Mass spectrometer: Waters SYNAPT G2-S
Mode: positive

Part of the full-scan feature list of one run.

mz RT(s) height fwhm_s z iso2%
266.115 1433 2.7e2 24 - -
365.149 1434 4.0e2 9 - -
332.303 1434 3.7e2 13 - -
360.383 1434 2.7e2 16 - -
489.048 1435 3.2e2 36 - -
474.462 1437 4.0e2 13 - -
502.494 1437 3.3e2 14 - -
242.284 1437 3.0e2 11 - -
689.187 1438 4.6e2 15 - -
539.153 1438 3.8e2 29 - -
342.012 1439 4.3e2 16 - -
357.061 1440 3.8e2 6 - -
403.094 1442 3.5e2 12 - -
132.100 1442 3.2e2 58 - -
422.466 1443 4.9e2 15 - -
386.115 1443 4.5e2 7 - -
781.149 1443 4.3e2 10 - -
284.989 1443 3.3e2 13 - -
178.871 1443 3.2e2 3 - -
333.007 1443 2.8e2 9 - -
708.121 1444 6.3e2 14 - -
488.501 1444 5.3e2 16 - -
593.432 1444 3.1e2 14 - -
420.235 1444 2.7e2 39 - -
782.139 1445 6.2e2 38 1 -
691.582 1445 3.3e2 8 - -
703.527 1445 3.1e2 46 - -
332.949 1445 3.0e2 7 - -
275.101 1446 5.0e2 27 - -
332.303 1446 3.4e2 32 - -
360.333 1446 3.0e2 12 - -
172.093 1446 2.8e2 21 - -
531.523 1448 2.8e2 22 - -
542.560 1449 4.7e2 18 - -
312.357 1449 4.6e2 12 - -
403.104 1449 2.8e2 15 - -
763.217 1450 3.6e2 12 - -
635.402 1450 3.2e2 25 - -
277.100 1451 3.5e2 59 - -
280.114 1451 3.1e2 9 - -
